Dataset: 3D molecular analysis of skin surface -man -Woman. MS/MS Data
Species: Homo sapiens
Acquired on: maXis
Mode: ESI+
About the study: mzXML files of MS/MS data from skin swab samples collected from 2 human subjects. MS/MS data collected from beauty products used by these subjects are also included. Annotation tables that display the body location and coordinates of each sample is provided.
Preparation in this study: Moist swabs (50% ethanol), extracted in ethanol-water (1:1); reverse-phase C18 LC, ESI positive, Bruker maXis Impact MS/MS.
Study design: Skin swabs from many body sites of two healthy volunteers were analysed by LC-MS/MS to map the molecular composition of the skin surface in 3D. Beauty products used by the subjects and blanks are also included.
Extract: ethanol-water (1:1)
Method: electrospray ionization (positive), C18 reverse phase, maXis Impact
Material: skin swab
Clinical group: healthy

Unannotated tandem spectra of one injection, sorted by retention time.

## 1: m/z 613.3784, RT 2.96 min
96.995:74 102.056:52 181.052:100 207.062:61 252.127:54 255.081:51 295.013:69 312.197:55 341.192:57 377.196:54 479.722:62 519.208:61 578.098:52 602.265:47 602.695:53 610.316:48 610.394:48 611.406:47

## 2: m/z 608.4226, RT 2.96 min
131.069:34 133.084:73 144.081:40 268.012:52 289.932:34 309.190:38 334.091:41 353.026:35 363.138:35 365.192:35 397.169:47 505.381:35 522.965:35 541.592:50 550.292:49 591.357:100 592.356:41 595.957:44

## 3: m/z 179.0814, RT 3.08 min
94.068:31 94.939:69 106.864:65 107.049:63 112.993:100 123.040:92 131.053:85 134.038:90 146.063:90 147.048:37 159.114:54 161.062:73 177.001:79 177.091:60 177.133:83

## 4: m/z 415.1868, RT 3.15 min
107.049:79 107.872:61 134.087:79 183.035:62 205.087:74 209.050:100 211.110:66 220.111:67 227.134:70 231.025:61 233.139:60 235.095:61 338.111:65 353.131:67 379.895:62 381.682:74 397.229:65 401.891:67

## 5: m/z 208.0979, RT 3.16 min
100.973:40 103.969:36 125.094:30 132.988:38 133.096:31 149.060:59 151.111:66 165.088:39 171.043:31 171.100:100 172.114:33 175.066:34 180.072:36 187.080:39 189.112:50 193.160:31 196.081:35 206.142:35

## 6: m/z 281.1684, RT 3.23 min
127.047:71 137.083:84 143.037:95 147.080:98 167.075:88 187.069:100 197.077:73 197.133:96 207.068:77 215.062:84 215.149:66 223.081:86 224.073:93 225.093:71 233.078:68 239.973:75 240.979:84 262.176:68

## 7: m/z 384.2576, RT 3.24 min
132.942:33 133.087:59 165.088:30 177.114:58 199.125:62 221.134:89 223.097:33 230.149:30 243.151:30 265.160:46 267.087:32 307.081:32 349.245:42 367.200:42 369.181:31 382.117:35 382.186:100 382.224:50

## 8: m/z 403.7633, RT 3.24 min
97.068:29 166.089:27 171.050:28 232.125:31 240.127:31 252.162:31 287.153:27 342.202:40 369.225:28 378.667:29 382.783:28 384.236:33 392.747:39 393.251:63 394.141:47 395.229:96 395.676:29 395.724:100

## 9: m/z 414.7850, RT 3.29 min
159.056:78 171.076:68 174.035:76 177.109:69 188.107:70 208.146:74 210.109:70 211.091:76 221.148:67 232.133:100 243.149:68 259.156:69 265.165:77 323.096:77 336.182:73 364.090:86 372.073:68 406.288:81

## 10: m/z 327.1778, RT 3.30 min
98.973:22 108.054:27 125.019:26 137.059:74 140.115:26 143.110:26 144.067:31 149.053:25 182.052:24 187.151:28 196.968:25 204.986:24 229.039:25 250.044:24 256.992:26 293.187:24 295.126:23 325.197:100

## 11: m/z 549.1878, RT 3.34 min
133.068:73 205.051:64 249.153:69 289.099:68 289.180:64 302.165:91 304.082:65 304.144:72 307.133:81 337.170:68 345.059:64 365.187:100 367.215:81 509.096:66 515.167:64 517.505:99 524.254:68 546.186:65

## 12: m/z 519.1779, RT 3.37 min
95.086:94 131.049:91 132.115:93 136.085:93 139.087:87 141.099:96 192.146:93 195.040:81 235.084:85 265.091:81 293.143:93 324.231:80 337.128:85 366.273:98 391.191:93 436.875:100 493.108:83 507.885:96

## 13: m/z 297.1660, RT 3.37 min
106.073:52 107.047:60 118.084:46 133.066:61 139.160:54 152.064:51 156.138:57 185.136:41 219.084:47 219.754:42 226.223:53 251.112:51 253.080:45 257.251:100 275.254:65 279.133:76 279.207:44 295.188:53

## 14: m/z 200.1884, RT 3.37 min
93.073:36 110.974:39 125.092:29 128.947:22 137.097:28 153.960:34 155.075:32 156.140:65 157.142:50 157.976:29 159.961:33 160.008:37 163.153:38 179.070:36 180.054:53 183.149:100 184.098:28 198.078:27

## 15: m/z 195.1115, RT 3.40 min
100.111:63 142.017:68 151.099:66 155.008:100 159.026:78 168.121:95 174.995:81 185.090:17

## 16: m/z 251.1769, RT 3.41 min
93.033:56 96.055:49 107.084:52 133.976:64 161.098:63 165.085:48 175.079:51 192.782:46 193.122:49 200.072:40 211.079:60 211.105:45 221.990:42 229.986:49 235.170:49 237.114:57 244.153:54 249.144:100

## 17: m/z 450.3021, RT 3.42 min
131.923:79 132.937:82 176.105:88 177.112:100 185.990:100 199.015:84 229.214:93 243.168:89 251.160:86 296.115:98 308.086:84 379.085:93 395.304:80 422.667:80 430.162:80 438.261:86 440.276:89 442.726:95

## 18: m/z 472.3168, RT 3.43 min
124.079:45 133.105:31 164.100:31 171.079:33 175.042:30 177.115:55 211.071:35 214.082:30 221.142:100 243.147:40 265.163:43 269.137:37 287.183:31 299.181:32 325.117:31 362.221:33 469.379:49 470.265:45

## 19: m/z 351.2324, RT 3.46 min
152.072:37 172.121:39 177.059:27 235.092:100 253.083:35 258.938:39 277.099:31 278.097:28 280.059:29 293.136:27 303.090:29 305.155:33 315.161:31 315.190:30 332.195:29 333.230:35 349.115:30 349.195:57

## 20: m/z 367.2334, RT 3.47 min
119.092:41 206.087:44 213.102:36 215.097:35 231.806:35 247.138:38 252.061:32 253.130:35 276.159:34 306.101:44 307.084:44 307.150:36 309.173:77 325.167:39 327.100:47 335.197:36 338.166:32 365.185:100

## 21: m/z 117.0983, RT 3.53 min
97.970:100 114.039:31

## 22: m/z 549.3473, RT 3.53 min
133.086:65 177.117:57 254.150:34 269.095:31 276.156:52 287.174:29 295.694:67 298.173:32 343.129:30 361.732:38 401.245:28 429.284:30 451.754:28 506.303:29 539.177:35 542.167:30 546.840:100 547.346:40

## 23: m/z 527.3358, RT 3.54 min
134.071:92 144.081:79 145.048:93 155.103:100 165.073:97 168.075:80 226.091:74 255.148:93 264.120:72 342.204:72 414.143:74 439.204:82 440.176:74 465.249:72 472.125:74 524.428:87 524.819:77 525.445:82

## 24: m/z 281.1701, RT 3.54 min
78.029:36 107.047:34 121.100:40 131.001:30 141.092:30 147.080:100 149.024:51 177.054:39 205.208:31 221.033:29 221.122:43 223.101:41 225.117:46 226.163:33 248.250:30 262.141:33 264.130:29 279.164:37

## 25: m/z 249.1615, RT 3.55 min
135.080:75 146.969:42 151.109:46 166.937:64 176.002:45 176.081:52 182.081:100 186.041:65 186.112:67 191.102:51 202.073:45 206.113:68 216.076:55 217.060:80 227.104:80 231.207:48 247.115:65 247.139:67

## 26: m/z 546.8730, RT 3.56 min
210.115:93 254.141:76 273.112:74 312.207:81 323.128:84 339.161:74 349.934:73 359.695:84 418.118:73 447.172:81 487.178:81 487.675:100 506.751:79 524.988:86 526.581:84 538.318:81 538.826:81 544.356:74

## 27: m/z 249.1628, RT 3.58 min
123.086:84 125.134:75 143.022:100 149.146:11 172.061:91 192.981:70 194.116:88 207.180:98 231.068:67 233.078:75 233.157:54

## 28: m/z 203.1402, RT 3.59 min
139.108:98 170.060:100 185.122:49 193.050:70 196.137:96

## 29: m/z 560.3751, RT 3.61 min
168.111:95 205.040:88 239.166:93 243.156:91 261.166:79 316.080:80 327.115:79 457.137:86 512.564:80 515.190:80 516.175:79 516.320:100 536.302:95 542.259:82 558.343:88 558.426:82 558.757:98 558.868:98

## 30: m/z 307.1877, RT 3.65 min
86.962:44 124.084:45 128.984:43 131.050:51 133.077:60 139.080:41 145.014:56 159.081:47 173.095:44 213.128:100 214.141:55 249.110:41 269.042:53 287.130:44 287.207:43 291.196:73 305.129:84 307.188:79

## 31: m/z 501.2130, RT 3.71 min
121.089:19 165.019:16 173.057:16 174.088:16 184.071:16 206.087:14 212.078:23 227.134:16 269.049:15 306.004:15 441.153:100 442.153:50 443.147:15 449.135:17 455.250:19 466.262:15 498.268:14 499.248:16

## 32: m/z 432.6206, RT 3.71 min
146.099:25 155.102:24 177.115:100 188.107:22 199.125:54 221.136:24 232.122:22 243.162:44 265.172:24 273.171:29 294.846:30 326.201:27 336.660:25 347.188:23 377.226:22 415.255:23 417.258:30 430.269:23

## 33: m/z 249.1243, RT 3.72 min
141.028:65 154.059:67 156.892:70 159.832:62 171.073:82 177.152:65 191.072:62 193.124:95 194.121:68 195.115:77 196.035:88 203.107:68 209.089:79 213.128:62 215.076:100 219.070:67 227.119:85 244.299:74

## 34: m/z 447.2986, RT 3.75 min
102.070:49 131.074:53 133.086:75 155.098:67 174.067:50 177.111:57 199.113:49 221.140:100 249.110:50 249.188:52 265.166:52 305.148:60 309.705:55 315.144:51 389.364:52 405.290:52 444.298:66 445.186:67

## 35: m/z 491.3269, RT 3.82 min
102.068:29 130.050:25 155.102:96 175.095:25 177.113:100 199.127:41 221.135:69 243.153:39 265.170:41 265.269:25 270.242:25 287.183:25 300.863:27 302.173:24 309.089:25 309.180:25 389.202:25 484.270:25

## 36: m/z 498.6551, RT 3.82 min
155.101:32 166.089:35 177.111:55 199.122:32 210.113:39 221.138:53 243.156:100 249.807:35 254.144:32 265.158:39 276.156:39 284.714:32 296.101:36 331.234:36 336.124:34 405.237:33 492.050:42 496.954:67

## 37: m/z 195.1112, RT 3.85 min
109.041:61 116.969:66 122.028:100 135.080:86 139.111:64 162.059:84 175.991:45

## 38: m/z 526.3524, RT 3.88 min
102.070:62 117.092:62 177.118:70 221.136:90 243.150:59 287.171:66 299.097:60 332.028:74 345.128:71 345.866:60 359.227:70 397.241:62 439.655:62 520.612:66 521.320:65 523.254:70 523.293:100 524.647:70

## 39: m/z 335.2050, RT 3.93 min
85.092:84 87.083:65 106.899:86 114.094:90 137.062:90 159.119:100 193.064:72 193.113:61 199.038:93 213.035:81 225.084:67 228.065:77 250.179:67 274.142:70 290.173:72 321.174:77 333.117:60 333.193:65

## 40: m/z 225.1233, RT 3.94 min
95.053:61 109.112:63 129.110:65 145.931:68 149.058:77 157.007:37 158.033:81 171.112:84 188.083:68 209.149:44 210.192:58 215.114:100 218.131:60 220.888:39 223.097:70 223.124:56 223.168:39

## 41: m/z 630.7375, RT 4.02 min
102.072:69 110.095:64 133.089:74 144.076:67 201.132:78 233.065:82 330.214:100 390.220:78 447.159:65 506.616:67 605.895:94 609.353:72 614.236:67 623.608:68 624.696:65 627.316:100 627.351:67 629.231:83

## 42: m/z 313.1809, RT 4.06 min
115.878:62 135.170:86 149.103:69 161.093:57 165.078:66 189.132:66 212.133:57 212.202:100 223.026:57 227.062:65 227.128:73 229.078:60 230.249:69 239.052:68 257.193:94 269.052:55 277.193:55 295.193:68

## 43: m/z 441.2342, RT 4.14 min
102.068:100 149.100:73 169.964:85 196.086:69 216.099:90 218.096:69 232.822:78 233.059:73 261.137:76 280.115:76 287.083:75 299.133:90 367.161:80 376.177:71 388.971:83 401.117:76 405.265:71 439.217:76

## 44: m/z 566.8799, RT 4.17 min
124.095:47 126.884:49 175.100:49 225.090:49 265.162:52 287.184:49 288.173:49 295.144:97 362.940:55 368.963:50 550.073:52 550.115:72 560.723:56 561.496:48 563.970:59 565.200:65 565.304:65 565.373:100

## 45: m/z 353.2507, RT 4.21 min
101.063:57 133.100:39 160.117:51 161.095:41 227.125:46 241.143:54 264.171:49 275.164:47 283.071:61 292.200:46 294.251:59 297.188:43 319.105:44 319.180:40 330.130:52 342.204:54 348.294:32 351.211:100

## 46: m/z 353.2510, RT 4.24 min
109.066:46 111.083:36 181.123:39 183.116:49 186.177:49 218.172:40 240.846:34 243.072:40 249.091:33 252.181:35 293.164:35 303.264:40 303.940:34 319.191:34 335.187:34 336.219:48 351.140:39 351.210:100

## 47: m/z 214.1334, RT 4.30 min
126.011:60 136.123:100 149.131:28 169.080:70 180.121:82 181.121:60 202.104:78

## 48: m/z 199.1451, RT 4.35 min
96.939:48 97.100:72 122.090:49 125.095:41 129.108:44 135.084:49 137.078:52 153.087:25 155.142:40 158.068:75 158.943:39 161.067:32 171.143:100

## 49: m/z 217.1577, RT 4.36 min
97.103:12 107.090:10 108.091:11 117.065:10 125.097:27 135.085:11 140.117:10 153.090:39 153.124:12 154.086:11 159.096:10 163.804:9 171.096:27 171.142:16 177.091:11 189.110:10 199.132:100 200.135:29

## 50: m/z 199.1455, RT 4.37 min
114.967:30 125.098:44 127.106:48 135.082:56 141.946:43 153.102:58 155.095:45 158.091:48 171.137:100

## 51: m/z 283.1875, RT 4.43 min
107.049:100 133.084:19 147.126:16 175.108:20 187.115:19 189.120:34 189.137:17 190.135:20 199.082:20 221.033:20 237.105:24 243.240:17 249.119:17 262.138:16 264.109:19 265.159:20 267.191:20 281.154:22

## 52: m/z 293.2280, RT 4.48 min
107.053:55 116.928:74 142.084:84 149.019:67 159.880:48 160.133:77 161.134:64 166.025:71 178.131:59 189.091:77 209.112:72 212.098:71 233.132:67 251.121:75 252.962:83 275.118:64 278.220:56 291.194:100

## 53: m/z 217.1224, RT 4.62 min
102.866:69 146.998:69 158.918:47 174.987:82 176.002:100 193.061:92 194.235:84 208.089:10

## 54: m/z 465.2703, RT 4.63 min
109.087:72 132.094:92 151.077:69 159.101:97 182.788:77 204.081:80 264.227:72 275.086:74 276.156:82 346.977:69 363.062:83 373.199:100 377.235:77 388.288:78 422.258:72 456.253:75 463.223:74 463.269:75

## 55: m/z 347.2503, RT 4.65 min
122.062:61 154.130:42 165.091:49 214.074:51 235.104:64 240.237:47 241.235:45 242.238:49 265.114:43 287.198:58 302.114:52 307.262:50 311.217:59 315.214:51 315.239:45 329.141:51 345.266:43 345.293:100

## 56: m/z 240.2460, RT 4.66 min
105.032:70 132.919:100 159.830:53 163.077:87 163.117:62 190.067:45 191.138:47 202.863:73 221.157:38 225.801:25 227.068:52 228.019:58

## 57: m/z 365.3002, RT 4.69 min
100.049:82 119.087:85 137.055:60 168.072:85 229.057:100 262.212:73 272.231:67 295.140:62 307.276:64 307.304:60 310.122:84 321.292:64 345.214:75 349.141:82 351.148:60 363.115:60 363.156:96 363.210:91

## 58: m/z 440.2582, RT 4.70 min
125.068:74 143.108:70 185.133:74 195.140:90 207.065:98 209.083:66 223.130:100 305.218:72 336.226:62 343.176:82 347.173:64 383.258:72 396.999:66 409.938:68 421.248:76 425.240:88 429.251:64 438.250:94

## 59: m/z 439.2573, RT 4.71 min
133.100:55 154.044:38 183.086:74 225.153:48 228.131:59 265.130:48 266.210:48 289.840:41 313.115:59 331.988:50 349.123:57 351.253:41 357.197:41 379.224:75 387.297:42 402.230:56 437.017:60 437.251:100

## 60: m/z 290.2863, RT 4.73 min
122.099:5 129.106:4 135.031:5 157.027:5 160.135:8 162.196:6 231.122:5 237.216:8 242.241:4 243.969:6 254.244:19 255.246:11 265.159:5 272.260:26 273.234:5 273.261:5 277.888:5 288.290:100

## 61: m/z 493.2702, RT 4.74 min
111.085:82 213.160:98 259.153:93 265.162:89 306.934:88 345.151:73 353.161:79 380.695:96 412.286:84 423.666:89 444.457:88 450.211:100 457.309:79 461.285:77 478.315:75 491.175:91 491.206:84 491.329:93

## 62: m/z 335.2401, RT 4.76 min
107.100:58 122.114:68 151.118:72 167.111:65 168.070:45 208.057:51 212.046:63 235.090:45 241.001:58 245.130:51 264.146:45 290.179:66 307.880:61 317.139:48 319.141:48 333.153:100 333.195:76 333.284:62

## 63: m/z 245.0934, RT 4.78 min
103.055:66 123.979:54 168.793:100 184.157:39 197.149:48 202.118:75 207.016:65 226.175:48 227.059:51 228.166:63

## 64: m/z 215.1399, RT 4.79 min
105.060:92 123.119:25 125.108:66 125.993:74 137.136:100 159.976:9 160.054:48 171.091:63 174.994:68 180.118:62 213.154:54

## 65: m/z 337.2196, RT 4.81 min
82.099:35 92.056:31 105.070:31 109.107:41 132.087:27 140.995:37 167.039:29 173.131:28 199.066:29 209.098:36 237.188:32 264.159:26 274.089:31 283.171:32 293.160:50 317.167:37 317.283:52 335.221:100

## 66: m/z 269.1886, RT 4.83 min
121.100:18 133.068:17 135.124:15 161.088:23 223.128:100 224.139:18 226.064:7 229.220:22 243.236:24 243.833:32 250.176:21 251.177:16 264.049:14 267.151:91

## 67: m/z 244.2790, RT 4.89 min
112.847:51 147.077:71 171.978:73 178.976:73 183.148:87 184.103:68 193.877:57 199.094:70 217.007:67 220.971:76 221.092:100 221.880:30 225.147:44 229.223:76 242.250:51

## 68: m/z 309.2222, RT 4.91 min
127.076:65 131.087:69 132.864:82 137.057:67 149.129:72 160.132:58 165.065:53 167.045:85 197.046:58 225.042:60 249.110:89 253.200:100 268.139:65 273.192:61 281.159:62 297.243:54 307.145:68 307.184:54

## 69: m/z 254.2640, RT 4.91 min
97.939:62 106.997:78 135.006:86 143.103:74 177.091:64 185.006:90 193.133:52 195.110:66 205.199:84 206.084:97 214.974:78 217.118:100 219.211:53 220.223:84 233.111:67 236.107:55 238.222:83 239.151:59

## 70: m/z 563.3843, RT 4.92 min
157.097:48 198.230:52 208.129:67 227.068:52 244.256:52 277.175:54 345.203:52 347.129:59 357.208:53 364.189:59 387.461:57 410.482:53 423.281:49 463.287:53 479.265:49 560.191:52 560.318:83 561.340:100

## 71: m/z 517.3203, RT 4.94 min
127.074:59 133.089:48 135.043:48 136.081:69 159.116:49 227.176:58 273.119:54 280.052:62 294.095:50 297.833:50 317.260:52 335.209:50 403.162:49 461.334:53 485.222:50 485.270:49 511.259:56 515.302:100

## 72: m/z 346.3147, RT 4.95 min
105.069:46 111.955:36 123.119:51 155.108:47 171.899:42 184.038:51 209.190:38 218.078:41 225.078:48 227.202:100 228.203:41 230.170:49 254.078:40 277.013:63 301.098:42 302.955:48 303.201:43 344.305:46

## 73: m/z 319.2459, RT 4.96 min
154.002:44 161.138:59 163.144:55 181.056:57 217.118:58 246.063:37 247.084:60 263.231:42 266.148:59 281.282:44 301.181:48 303.159:53 309.141:52 317.142:42 317.171:51 317.208:76 317.279:100 317.312:48

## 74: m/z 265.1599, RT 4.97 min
117.885:47 128.990:71 144.995:71 153.018:67 186.998:86 199.245:52 201.106:53 204.137:76 212.078:79 226.828:59 235.105:79 237.114:84 245.192:55 248.083:50 250.150:64 263.206:100 263.234:47
